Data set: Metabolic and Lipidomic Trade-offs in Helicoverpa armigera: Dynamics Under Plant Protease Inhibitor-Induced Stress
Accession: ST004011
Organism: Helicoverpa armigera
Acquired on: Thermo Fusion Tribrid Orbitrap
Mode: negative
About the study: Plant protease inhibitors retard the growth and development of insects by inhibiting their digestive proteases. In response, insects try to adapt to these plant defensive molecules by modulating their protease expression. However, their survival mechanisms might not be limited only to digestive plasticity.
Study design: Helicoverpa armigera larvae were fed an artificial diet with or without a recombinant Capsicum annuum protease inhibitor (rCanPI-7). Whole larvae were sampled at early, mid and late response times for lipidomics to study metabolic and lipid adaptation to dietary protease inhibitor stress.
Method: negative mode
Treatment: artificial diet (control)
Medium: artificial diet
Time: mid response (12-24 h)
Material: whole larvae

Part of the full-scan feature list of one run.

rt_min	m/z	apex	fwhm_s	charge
4.94	714.4050	1.8e4	18	-
4.94	701.3817	1.2e4	14	-
4.94	299.2228	1.1e4	27	-
4.94	626.3449	1.0e4	12	-
4.94	784.4285	9.5e3	12	-
4.97	407.2028	4.1e4	21	-
4.97	927.6576	3.9e4	18	1
4.97	701.3919	3.7e4	16	-
4.97	1141.7120	2.4e4	14	1
4.97	813.4107	1.6e4	21	1
4.97	373.1265	1.2e4	18	-
4.97	701.4741	1.2e4	12	-
4.97	679.1527	1.0e4	25	-
4.97	752.4387	9.3e3	14	-
5.00	372.1246	8.3e4	21	1
5.00	698.2876	8.2e4	12	1
5.00	671.2683	7.3e4	12	1
5.00	471.2424	4.9e4	18	1
5.00	723.4094	4.6e4	18	-
5.00	949.6052	3.6e4	12	1
5.00	779.4508	3.1e4	11	1
5.00	725.4391	2.5e4	16	-
5.00	763.2039	2.4e4	14	1
5.00	591.3180	2.0e4	14	1
5.00	553.2706	2.0e4	18	1
5.00	720.5254	1.8e4	34	-
5.00	479.3103	1.6e4	14	-
5.00	883.6311	1.6e4	12	1
5.00	775.3058	1.5e4	11	-
5.00	754.3393	1.3e4	12	1
5.00	559.3425	1.2e4	18	-
5.00	793.2800	1.2e4	14	-
5.00	677.4041	1.1e4	16	-
5.00	798.4444	1.0e4	18	-
5.00	547.2981	9.2e3	11	-
5.03	607.4588	5.1e4	98	-
5.03	328.1350	4.9e4	21	-
5.03	538.3334	4.4e4	12	1
5.03	283.2643	3.1e4	20	1
5.03	598.8543	2.9e4	172	-
5.03	653.4276	2.5e4	12	1
5.03	328.1266	2.3e4	16	1
5.03	540.3521	2.1e4	16	-
5.03	325.1326	1.8e4	18	-
5.03	466.3023	1.7e4	12	-
5.03	346.1009	1.4e4	12	-
5.03	608.3395	1.4e4	16	-
5.03	395.1144	1.4e4	11	-
5.03	414.1352	1.3e4	16	-
5.03	963.4257	1.2e4	11	-
5.03	604.3442	1.2e4	14	-
5.03	461.3122	1.1e4	12	-
5.03	509.3310	1.1e4	18	-
5.03	735.3483	1.0e4	12	-
5.03	329.2698	9.7e3	11	-
5.06	394.8909	4.1e4	201	-
5.06	361.1633	3.8e4	21	1
5.06	343.1219	2.8e4	18	-
5.06	446.2890	2.4e4	11	-
5.06	227.2016	1.6e4	21	-
5.06	300.9021	1.3e4	107	-
5.09	594.3781	6.4e4	16	1
5.09	353.1300	2.3e4	18	-
5.09	327.2905	1.7e4	20	-
5.09	563.2896	1.6e4	12	-
5.09	481.2996	1.0e4	12	-
5.09	676.3276	9.8e3	14	-
5.09	662.3655	9.7e3	11	-
5.12	481.2632	1.6e4	14	-
5.12	285.2435	1.4e4	16	-
5.12	594.8544	9.2e3	14	-
5.15	370.2963	5.6e4	12	1
5.15	360.2675	4.7e4	16	1
5.15	368.8895	2.7e4	109	-
5.15	721.5386	1.4e4	28	-
5.15	603.4270	1.2e4	60	-
5.18	356.1297	3.2e4	25	-
5.18	349.2418	1.4e4	12	-
5.18	622.4408	1.3e4	32	-
5.18	956.2220	1.0e4	21	-
5.21	548.2972	6.4e4	18	1
5.21	616.2846	4.4e4	16	1
5.21	684.2723	3.1e4	18	1
5.21	752.2596	2.3e4	14	1
5.21	820.2472	1.9e4	16	-
5.21	366.3013	1.2e4	11	-
5.21	558.3334	1.2e4	16	-
5.21	705.2874	1.1e4	9	-
5.21	606.2560	9.7e3	18	-
5.24	636.3497	9.0e4	18	1
5.24	704.3371	6.1e4	14	1
5.24	640.3705	5.2e4	11	1
5.24	352.2856	2.7e4	16	-
5.24	737.3581	1.9e4	11	-
5.24	429.3010	1.6e4	18	-
5.24	888.2346	1.5e4	14	-
5.24	626.3205	1.2e4	12	-
5.24	667.4069	1.0e4	7	-
5.27	691.3684	7.1e4	16	1
5.27	772.3247	4.4e4	16	1
5.27	840.3121	2.8e4	14	1
5.27	976.2869	1.6e4	14	-
5.27	562.2764	1.0e4	14	-
5.27	1044.2742	9.2e3	18	-
5.30	365.2309	3.1e4	20	1
5.30	759.3553	2.1e4	12	-
5.30	494.2889	1.6e4	14	-
5.30	433.2182	1.4e4	20	-
5.30	501.2058	1.1e4	18	-
5.33	412.1922	1.9e4	37	-
5.33	474.1924	1.7e4	18	-
5.33	428.1870	1.6e4	14	-
5.36	539.3524	4.0e4	14	-
5.36	469.9129	2.2e4	98	-
5.36	507.3148	1.2e4	11	-
5.36	638.8246	9.5e3	68	-
5.39	699.3355	9.0e4	14	1
5.39	602.3483	4.3e4	14	1
5.39	667.2651	2.9e4	14	1
5.39	566.9032	1.5e4	98	-
5.39	386.2734	1.2e4	14	-
5.39	653.3452	9.2e3	20	-
5.42	506.3252	3.9e4	34	1
5.42	508.3408	3.7e4	21	1
5.42	640.8396	2.5e4	100	-
5.42	711.3055	1.1e4	9	-
5.42	596.8404	1.0e4	27	-
5.45	504.8645	3.0e4	103	-
5.45	500.8528	1.9e4	61	-
5.45	526.8558	1.9e4	78	-
5.45	398.1401	1.4e4	14	-
5.45	570.8370	1.1e4	53	-
5.45	506.8612	1.1e4	84	-
5.45	366.8746	9.7e3	88	-
5.45	265.9506	9.6e3	98	-
5.47	578.8690	8.0e4	83	1
5.47	572.8520	2.9e4	86	-
5.47	353.1425	2.5e4	21	-
5.47	333.9380	2.3e4	53	-
5.47	432.8652	1.8e4	76	-
5.47	568.8406	1.7e4	52	-
5.47	605.8881	1.6e4	30	-
5.47	496.9490	1.4e4	30	-
5.47	662.8293	1.4e4	39	-
5.47	704.8154	1.3e4	50	-
5.47	296.8902	1.2e4	88	-
5.47	438.8740	1.2e4	98	-
5.47	434.8622	1.0e4	66	-
5.47	689.3548	1.0e4	14	-
5.47	298.8873	9.5e3	48	-
5.47	706.8119	9.5e3	37	-
5.50	510.8814	9.2e4	84	1
5.50	409.2959	4.1e4	16	1
5.50	537.9006	1.9e4	86	-
5.50	502.8496	1.2e4	81	-
5.50	695.4164	1.1e4	12	-
5.50	364.8776	1.1e4	81	-
5.50	370.8865	1.1e4	110	-
5.50	415.3218	1.0e4	18	-
5.50	520.8381	1.0e4	98	-
5.53	463.2889	8.4e4	16	1
5.53	782.8316	2.6e4	36	-
5.53	708.8270	2.2e4	48	-
5.53	447.9093	1.6e4	80	-
5.53	636.8284	1.6e4	57	-
5.53	532.8659	1.5e4	197	-
5.53	428.9614	1.1e4	90	-
5.53	668.8411	1.1e4	61	-
5.53	360.9741	1.0e4	41	-
5.56	365.2463	8.2e4	11	1
5.56	714.8441	4.6e4	46	1
5.56	743.4379	1.9e4	14	1
5.56	850.8189	1.8e4	28	-
5.56	648.8531	1.7e4	59	-
5.56	531.2764	1.1e4	16	-
5.56	697.4320	1.1e4	9	-
5.59	650.8685	8.7e4	95	1
5.59	724.8728	8.2e4	37	1
5.59	646.8568	5.7e4	57	-
5.59	672.8594	3.8e4	62	-
5.59	740.8467	2.3e4	27	-
5.59	622.7929	1.8e4	165	-
5.59	776.8146	1.7e4	30	-
5.59	445.1900	1.4e4	16	-
5.59	594.8655	1.2e4	45	-
5.59	730.8156	1.1e4	30	-
5.59	678.1548	1.1e4	11	-
5.59	758.7684	1.1e4	30	-
5.59	772.8029	9.9e3	50	-
5.62	718.8559	5.6e4	50	1
5.62	429.1950	5.6e4	18	1
5.62	792.8603	4.9e4	32	-
5.62	786.8434	3.5e4	30	-
5.62	512.3594	3.0e4	18	-
5.62	666.8419	2.5e4	101	-
5.62	495.3153	2.4e4	25	-
5.62	253.2173	2.4e4	23	-
5.62	860.8476	2.2e4	25	-
5.62	808.8343	2.0e4	28	-
5.62	353.3061	1.4e4	14	-
5.62	780.8264	1.1e4	36	-
5.62	345.1042	9.2e3	85	-
5.62	616.8457	9.1e3	124	-
5.65	734.8295	1.9e4	39	-
5.65	502.3308	1.1e4	16	-
5.65	802.8170	1.0e4	32	-
5.65	480.8010	9.5e3	118	-
5.68	587.2996	8.3e4	18	1
5.68	665.3165	4.0e4	16	1
5.68	500.2081	3.6e4	12	-
5.68	460.3046	3.3e4	21	1
5.68	394.3235	2.7e4	18	-
5.68	854.8307	2.1e4	30	-
5.68	596.2796	1.3e4	14	-
5.68	711.3048	1.2e4	12	-
5.68	664.2674	1.2e4	14	-
5.68	311.2017	1.2e4	41	-
5.71	717.3214	6.3e4	14	-
5.71	785.3088	4.6e4	18	1
5.71	853.2961	3.7e4	14	-
5.71	639.3050	1.5e4	9	-
5.71	568.1954	1.5e4	12	-
5.71	775.2798	1.4e4	7	-
5.71	779.2916	1.3e4	9	-
5.71	1057.2582	1.3e4	12	1
5.71	438.2078	1.1e4	32	-
5.71	915.2669	1.1e4	9	-
5.71	593.3335	1.0e4	18	-
5.71	490.1793	1.0e4	12	-
5.74	571.3175	1.8e4	11	-
5.74	989.2708	1.8e4	14	1
5.74	528.2920	1.4e4	16	-
5.74	707.2925	1.1e4	7	-
5.77	455.2111	3.4e4	21	-
5.77	454.2029	2.3e4	23	-
5.80	921.2835	2.3e4	14	1
5.80	718.3248	2.3e4	16	-
5.80	715.3708	2.1e4	18	1
5.80	667.5329	1.1e4	20	-
5.83	242.9435	6.2e4	203	-
5.83	609.5103	5.2e4	13	1
5.83	485.2581	3.8e4	18	1
5.83	350.8430	3.5e4	167	-
5.83	458.8886	3.1e4	74	-
5.83	396.8909	2.7e4	185	-
5.83	428.2938	2.5e4	11	-
5.83	294.9535	1.9e4	174	-
5.83	854.2997	1.4e4	16	-
5.83	279.2233	1.4e4	7	-
5.83	755.1456	1.4e4	16	-
5.83	351.2540	1.2e4	29	-
5.83	921.3923	1.0e4	21	-
5.83	674.1235	9.9e3	14	-
5.83	748.6102	9.6e3	14	-
5.86	398.1320	9.3e4	14	1
5.86	721.5378	9.2e4	30	1
5.86	468.8966	9.2e4	89	1
5.86	536.8843	8.2e4	165	1
5.86	466.1665	6.5e4	14	1
5.86	400.9092	5.5e4	122	-
5.86	299.9190	4.7e4	11	-
5.86	609.4742	4.7e4	39	1
5.86	412.2891	4.3e4	18	1
5.86	695.5221	4.2e4	16	1
5.86	362.9410	4.0e4	179	-
5.86	322.9137	4.0e4	37	-
5.86	451.1145	3.7e4	18	1
5.86	390.9012	3.7e4	67	-
5.86	260.8737	3.5e4	210	-
5.86	543.3001	3.4e4	14	1
5.86	236.1054	3.3e4	36	-
5.86	329.1525	3.1e4	16	-
5.86	486.8179	3.0e4	90	-
5.86	332.9218	2.9e4	64	-
5.86	390.8920	2.5e4	30	-
5.86	509.3308	1.8e4	11	-
5.86	619.1702	1.7e4	37	-
5.86	507.3153	1.7e4	14	-
5.86	393.8937	1.6e4	192	-
5.86	386.9396	1.5e4	60	-
5.86	427.1637	1.4e4	16	-
5.86	393.1869	1.3e4	14	-
5.86	231.9316	1.3e4	14	-
5.86	264.9344	1.2e4	34	-
5.86	891.1203	1.2e4	16	-
5.86	511.2737	1.2e4	20	-
5.86	594.8537	1.1e4	34	-
5.86	681.1409	1.0e4	21	-
5.89	265.1479	8.3e4	16	1
5.89	559.4734	7.7e4	11	1
5.89	347.2203	7.7e4	18	1
5.89	387.1144	6.9e4	25	1
5.89	457.1129	6.0e4	18	1
5.89	473.2826	5.8e4	39	1
5.89	604.8719	5.6e4	203	1
5.89	325.1843	4.4e4	16	1
5.89	455.1124	4.2e4	16	-
5.89	377.1638	3.9e4	23	-
5.89	339.2001	2.9e4	21	-
5.89	285.2435	2.9e4	18	-
5.89	545.3851	2.5e4	14	-
5.89	526.8761	2.5e4	80	-
5.89	483.1952	2.3e4	25	-
5.89	458.8792	2.1e4	53	-
5.89	322.9044	2.1e4	64	-
5.89	254.9169	2.0e4	45	-
5.89	687.1579	2.0e4	34	-
5.89	581.4553	1.9e4	14	1
5.89	430.9282	1.9e4	190	-
5.89	498.9156	1.8e4	215	-
5.89	587.4320	1.8e4	55	1
5.89	464.8783	1.7e4	158	-
5.89	415.2079	1.7e4	16	-
5.89	526.8665	1.7e4	34	-
5.89	606.1362	1.7e4	18	-
5.89	377.0856	1.6e4	25	-
5.89	297.1530	1.5e4	14	-
5.89	470.1610	1.4e4	13	-
5.89	749.1284	1.3e4	21	-
5.89	690.7806	1.3e4	121	-
5.89	226.9659	1.2e4	179	-
5.89	331.1496	1.2e4	13	-
5.89	538.1487	1.2e4	16	-
5.89	817.1159	1.1e4	23	-
5.89	415.2855	1.1e4	11	-
5.89	481.3536	1.0e4	21	-
5.89	613.1533	9.8e3	18	-
5.92	395.1529	5.6e4	27	1
5.92	535.3562	4.4e4	13	1
5.92	454.1135	4.3e4	16	-
5.92	341.1089	2.6e4	20	-
5.92	557.1085	2.6e4	14	1
5.92	857.5786	2.1e4	14	1
5.92	513.0638	2.1e4	11	-
5.92	567.3175	2.0e4	9	-
5.92	551.1828	2.0e4	30	1
5.92	328.1685	1.9e4	20	-
5.92	328.9036	1.5e4	103	-
5.92	693.5484	1.4e4	13	-
5.92	414.1270	1.4e4	18	-
5.92	329.2334	1.3e4	388	-
5.92	823.1325	1.3e4	42	-
5.92	1069.5756	1.2e4	13	-
5.92	405.2679	1.1e4	11	-
5.92	481.3324	1.0e4	27	-
5.92	461.2579	9.3e3	9	-
5.95	485.0689	5.5e4	14	1
5.95	309.1706	4.9e4	55	1
5.95	691.3315	4.8e4	13	1
5.95	532.3022	4.0e4	13	-
5.95	603.1141	3.9e4	13	1
5.95	456.1139	2.9e4	16	-
5.95	254.9264	2.7e4	80	-
5.95	455.1020	2.5e4	37	-
5.95	608.4619	2.4e4	96	-
5.95	668.2774	2.0e4	14	-
5.95	489.3045	1.7e4	13	1
5.95	279.2244	1.4e4	18	-
5.95	759.3190	1.2e4	13	-
5.95	221.1546	1.1e4	25	-
5.95	750.4746	1.1e4	11	-
5.95	697.5382	1.0e4	21	-
5.95	422.1615	9.4e3	16	-
5.95	341.2333	9.3e3	236	-
5.95	872.2391	9.3e3	9	-
5.98	354.3013	5.4e4	13	1
5.98	642.3961	5.0e4	20	1
5.98	640.3341	3.7e4	14	1
5.98	554.8054	2.6e4	74	-
5.98	600.2899	2.6e4	13	1
5.98	534.1541	1.8e4	20	1
5.98	736.2651	1.5e4	11	-
5.98	627.4244	1.4e4	34	-
5.98	804.2521	1.2e4	14	-
5.98	398.8865	1.1e4	110	-
5.98	318.9521	1.0e4	135	-
5.98	515.3745	9.7e3	11	-
6.01	338.1973	5.0e4	57	-
6.01	405.1612	4.0e4	25	-
6.01	385.9387	3.6e4	128	-
6.01	418.8305	3.5e4	162	-
6.01	447.1457	2.5e4	21	-
6.01	701.5119	2.2e4	21	1
6.01	328.8610	2.1e4	81	-
6.01	282.8555	2.0e4	85	-
6.01	249.9638	1.4e4	71	-
6.01	637.4688	9.4e3	33	-
6.04	257.0518	9.9e3	52	-
6.04	699.4956	9.5e3	18	-
6.04	452.8719	9.5e3	132	-
6.04	790.5262	9.4e3	34	-
6.04	364.2105	9.1e3	23	-
6.07	361.1632	4.3e4	36	1
6.07	615.3903	1.5e4	16	-
6.07	920.4778	1.5e4	44	-
6.07	511.3463	1.3e4	16	-
6.07	789.5258	1.1e4	30	-
6.07	709.4323	1.1e4	9	-
6.10	711.4480	3.3e4	11	1
6.10	774.4439	1.8e4	7	-
